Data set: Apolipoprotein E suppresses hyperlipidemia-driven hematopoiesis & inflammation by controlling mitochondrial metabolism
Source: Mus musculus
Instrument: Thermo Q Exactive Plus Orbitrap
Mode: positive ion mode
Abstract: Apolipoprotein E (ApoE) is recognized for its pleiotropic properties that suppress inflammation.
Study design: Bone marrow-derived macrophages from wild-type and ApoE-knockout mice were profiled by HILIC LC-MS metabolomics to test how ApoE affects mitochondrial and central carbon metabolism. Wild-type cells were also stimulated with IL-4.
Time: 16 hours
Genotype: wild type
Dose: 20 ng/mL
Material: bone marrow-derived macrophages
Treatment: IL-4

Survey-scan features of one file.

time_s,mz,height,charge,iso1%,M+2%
873,166.051,4.3e5,-,-,-
873,184.045,3.1e5,-,-,-
873,589.992,3.1e5,1,23,-
873,395.195,2.9e5,-,-,-
873,179.128,2.8e5,-,-,-
873,113.107,2.5e5,-,-,-
873,682.113,2.4e5,-,-,-
873,662.073,2.4e5,-,-,-
873,422.195,2.3e5,-,-,-
873,586.976,2.2e5,-,-,-
873,301.187,1.9e5,-,-,-
873,180.979,1.1e5,-,-,-
873,260.178,1.1e5,-,-,-
873,175.093,1.1e5,-,-,-
873,133.080,1.1e5,-,-,-
873,87.092,1.1e5,-,-,-
873,190.108,1.1e5,-,-,-
873,180.105,1.0e5,-,-,-
873,199.001,9.9e4,-,-,-
873,322.168,9.1e4,-,-,-
873,219.083,8.0e4,-,-,-
873,201.072,7.8e4,-,-,-
873,65.048,7.1e4,-,-,-
873,170.093,7.0e4,-,-,-
875,545.959,5.8e5,1,13,-
875,133.092,3.9e5,-,-,-
875,246.206,3.4e5,1,14,-
875,182.032,3.3e5,-,-,-
875,425.044,3.0e5,-,-,-
875,346.331,2.9e5,-,-,-
875,133.101,2.8e5,-,-,-
875,508.017,2.2e5,-,-,-
875,272.091,2.1e5,-,-,-
875,199.999,1.8e5,-,-,-
875,150.113,1.7e5,-,-,-
875,567.940,1.7e5,-,-,-
875,324.158,1.6e5,-,-,-
875,649.021,1.4e5,-,-,-
875,508.034,1.2e5,-,-,-
875,631.018,1.1e5,-,-,-
875,531.970,9.1e4,-,-,-
875,193.035,8.8e4,-,-,-
875,187.058,8.8e4,-,-,-
875,175.147,8.7e4,-,-,-
875,196.953,7.1e4,-,-,-
876,70.065,1.1e6,-,-,-
876,225.072,6.4e5,1,11,14
876,175.113,5.9e5,-,-,-
876,175.111,5.2e5,-,-,-
876,140.002,5.2e5,-,-,-
876,134.094,3.6e5,-,-,-
876,444.031,3.4e5,-,-,-
876,133.093,3.2e5,-,-,-
876,260.186,3.1e5,-,-,-
876,551.967,3.0e5,-,-,-
876,261.194,3.0e5,-,-,-
876,135.101,2.1e5,-,-,-
876,240.065,1.6e5,-,-,-
876,185.059,1.3e5,-,-,-
876,175.033,1.2e5,-,-,-
876,223.058,1.2e5,-,-,-
876,133.155,1.1e5,-,-,-
876,125.082,1.1e5,-,-,-
876,218.033,1.0e5,-,-,-
876,260.044,8.4e4,-,-,-
876,158.012,8.3e4,-,-,-
876,116.066,8.1e4,-,-,-
876,646.996,8.0e4,-,-,-
878,136.062,1.4e6,1,5,-
878,176.116,9.5e5,-,-,-
878,130.097,2.7e5,-,-,-
878,213.075,1.9e5,-,-,-
878,615.180,1.2e5,-,-,-
878,111.067,1.1e5,-,-,-
878,133.039,1.1e5,-,-,-
878,185.022,1.0e5,-,-,-
878,190.143,1.0e5,-,-,-
878,189.168,9.5e4,-,-,-
878,678.042,7.2e4,-,-,-
878,249.063,7.1e4,-,-,-
880,197.101,8.4e5,1,8,-
880,558.159,7.7e5,1,21,-
880,175.127,4.2e5,-,-,-
880,206.027,3.4e5,-,-,-
880,260.211,2.2e5,-,-,-
880,196.004,1.6e5,-,-,-
880,278.105,1.6e5,-,-,-
880,175.030,1.4e5,-,-,-
880,580.142,1.2e5,-,-,-
880,149.082,1.0e5,-,-,-
880,116.107,1.0e5,-,-,-
880,260.215,1.0e5,-,-,-
880,176.204,9.9e4,-,-,-
880,148.097,7.0e4,-,-,-
881,175.207,1.6e5,-,-,-
881,187.061,1.3e5,-,-,-
881,190.157,9.4e4,-,-,-
881,60.064,8.2e4,-,-,-
881,175.136,8.0e4,-,-,-
881,188.055,7.4e4,-,-,-
